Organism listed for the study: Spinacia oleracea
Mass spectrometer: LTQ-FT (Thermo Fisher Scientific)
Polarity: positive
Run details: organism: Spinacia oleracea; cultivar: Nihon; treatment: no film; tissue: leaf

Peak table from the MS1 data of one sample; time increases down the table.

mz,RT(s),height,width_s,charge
382.030,1845,7.6e3,36,-
378.030,1847,7.6e3,39,-
683.162,1850,2.5e4,9,1
699.157,1850,2.1e4,11,1
308.001,1850,1.2e4,15,-
460.712,1852,9.7e3,34,-
1382.058,1854,1.0e4,34,-
460.704,1854,9.7e3,22,-
614.253,1856,1.6e4,13,-
552.826,1856,1.3e4,13,-
460.692,1856,1.1e4,11,-
502.572,1856,1.0e4,11,-
394.881,1856,1.0e4,11,-
614.264,1860,1.7e4,41,-
789.765,1860,1.3e4,11,-
425.260,1860,8.8e3,31,-
368.560,1860,7.4e3,33,-
502.582,1862,1.0e4,11,-
309.998,1863,1.2e4,30,-
1105.666,1863,9.3e3,34,-
614.274,1865,1.5e4,15,-
266.233,1865,7.1e3,65,-
304.640,1867,8.6e3,23,-
921.400,1867,8.0e3,12,-
470.358,1867,8.0e3,122,-
552.851,1869,1.3e4,15,-
653.152,1869,1.2e4,9,-
789.796,1871,1.5e4,21,-
425.287,1871,1.1e4,28,-
521.094,1871,7.1e3,13,-
691.083,1873,1.8e4,9,-
552.871,1873,1.3e4,15,-
394.909,1873,9.3e3,26,-
793.402,1875,1.1e4,21,1
614.285,1877,2.0e4,17,-
1240.947,1877,1.7e4,19,2
827.630,1877,1.1e4,13,3
394.904,1877,1.1e4,15,-
1240.695,1879,1.7e4,19,2
827.799,1879,1.5e4,11,-
309.998,1880,9.9e3,9,-
502.617,1880,9.8e3,7,-
359.735,1880,7.8e3,132,-
350.117,1882,2.7e4,39,1
691.073,1882,1.7e4,7,-
1382.095,1882,1.1e4,17,-
378.030,1882,8.7e3,36,-
661.288,1884,2.6e4,13,1
552.861,1884,1.7e4,24,-
789.785,1884,1.5e4,7,-
502.599,1884,1.3e4,21,-
394.901,1884,1.2e4,13,-
1105.690,1884,1.1e4,7,-
460.716,1884,1.0e4,11,-
368.577,1884,8.7e3,21,-
189.017,1884,7.9e3,169,-
188.019,1884,7.6e3,95,-
308.001,1886,1.3e4,28,-
827.634,1886,1.2e4,11,-
309.998,1886,1.2e4,15,-
502.603,1886,1.0e4,24,-
460.720,1886,1.0e4,26,-
818.919,1888,2.0e4,9,-
502.612,1888,1.1e4,30,-
921.438,1888,8.6e3,11,-
541.617,1888,7.6e3,62,-
827.465,1888,7.4e3,21,-
614.306,1892,1.8e4,15,-
691.090,1892,1.8e4,19,-
552.879,1892,1.5e4,15,-
789.818,1892,1.4e4,11,-
394.919,1892,1.1e4,11,-
394.914,1892,1.1e4,37,-
502.617,1892,1.1e4,15,-
460.732,1892,9.7e3,32,-
368.589,1892,7.4e3,11,-
614.301,1894,1.6e4,19,-
236.184,1895,2.3e4,24,-
502.625,1895,7.8e3,15,-
460.740,1895,7.3e3,15,-
381.036,1897,1.0e4,17,-
789.809,1899,1.5e4,33,-
425.291,1899,9.2e3,30,-
304.640,1899,8.4e3,28,-
308.001,1901,1.2e4,13,-
541.616,1901,9.1e3,28,-
747.289,1905,1.9e4,11,1
691.070,1905,1.7e4,9,-
502.599,1905,1.2e4,19,-
729.278,1905,9.4e3,13,1
425.282,1905,8.9e3,6,-
607.266,1910,7.5e3,26,1
236.184,1912,2.3e4,48,-
611.288,1914,2.3e4,943,1
691.046,1916,1.5e4,17,-
381.036,1916,1.2e4,21,-
460.702,1916,7.5e3,17,-
541.282,1918,2.1e4,43,-
308.001,1918,1.3e4,19,-
405.207,1918,9.3e3,154,-
470.358,1918,7.9e3,52,-
691.036,1920,1.1e4,17,-
541.275,1921,7.4e3,8,-
350.117,1923,2.5e4,42,-
691.049,1923,1.9e4,28,-
614.269,1923,1.8e4,41,-
552.846,1923,1.5e4,28,-
789.765,1923,1.4e4,41,-
394.893,1923,1.3e4,22,-
425.266,1923,1.2e4,20,-
460.705,1923,1.0e4,20,-
405.458,1923,7.3e3,390,-
691.062,1925,1.9e4,22,-
614.283,1925,1.7e4,21,-
789.782,1925,1.4e4,33,-
1105.679,1925,1.1e4,27,-
460.712,1925,1.1e4,18,-
921.405,1925,1.0e4,26,-
304.640,1925,8.7e3,61,2
713.173,1925,7.7e3,8,-
470.358,1925,7.7e3,28,-
502.587,1927,1.2e4,12,-
1105.657,1929,1.1e4,14,-
1005.322,1929,9.2e3,26,-
804.063,1931,1.7e4,16,-
1338.097,1931,8.7e3,18,3
614.277,1933,1.9e4,24,-
394.897,1933,1.2e4,24,-
502.593,1933,1.1e4,24,-
368.570,1933,8.0e3,24,-
803.261,1935,1.7e4,18,1
308.001,1935,1.3e4,30,-
425.273,1935,1.1e4,22,-
921.385,1935,1.0e4,61,-
378.030,1935,7.8e3,56,-
691.025,1937,1.1e4,24,-
552.825,1937,9.2e3,33,-
425.253,1937,7.4e3,22,-
552.854,1939,1.6e4,28,-
309.998,1939,1.2e4,24,-
460.713,1939,1.1e4,8,-
812.419,1939,1.1e4,14,-
551.854,1941,1.3e4,61,2
394.877,1941,8.3e3,18,-
502.574,1943,9.5e3,16,-
795.418,1945,2.1e4,8,1
614.258,1945,1.6e4,14,-
944.488,1945,1.4e4,10,1
394.885,1945,1.0e4,8,-
1105.642,1945,9.0e3,16,-
552.831,1947,1.4e4,10,-
1382.037,1947,1.0e4,18,-
394.880,1947,9.2e3,39,-
921.367,1947,8.0e3,14,-
552.811,1949,1.1e4,13,-
541.616,1949,9.0e3,33,-
502.560,1949,8.4e3,10,-
460.679,1949,7.1e3,19,-
614.272,1951,1.2e4,28,-
1105.656,1951,8.3e3,36,-
552.838,1953,1.4e4,55,-
394.888,1953,9.7e3,9,-
368.562,1955,7.0e3,26,-
236.184,1957,2.3e4,26,-
691.063,1957,1.7e4,13,-
1382.082,1957,1.1e4,26,-
552.856,1959,1.5e4,9,-
425.276,1959,9.3e3,21,-
381.036,1960,1.2e4,66,-
1004.578,1960,8.7e3,8,-
382.030,1960,8.6e3,106,-
691.035,1962,1.5e4,11,-
308.001,1964,1.4e4,28,-
614.251,1964,1.4e4,17,-
309.998,1964,1.4e4,53,-
552.829,1964,1.2e4,13,-
1382.030,1964,9.6e3,32,-
921.373,1964,9.5e3,38,-
394.882,1964,9.2e3,11,-
425.255,1964,8.6e3,24,-
460.692,1964,8.4e3,21,-
797.434,1968,1.4e4,9,1
697.120,1968,9.8e3,11,1
691.017,1972,1.2e4,15,-
614.241,1972,1.1e4,9,-
789.729,1972,9.2e3,15,-
609.266,1974,1.7e4,1121,-
502.576,1974,1.0e4,6,-
378.030,1974,8.5e3,65,-
308.001,1979,1.3e4,13,-
1105.641,1979,1.0e4,19,-
304.640,1979,8.1e3,15,-
691.028,1981,9.4e3,8,-
460.701,1983,9.8e3,13,-
502.576,1985,8.6e3,13,-
487.291,1985,8.5e3,9,-
1257.621,1985,7.1e3,8,-
667.131,1987,1.1e4,11,-
394.894,1991,1.0e4,25,-
1382.057,1991,9.6e3,30,-
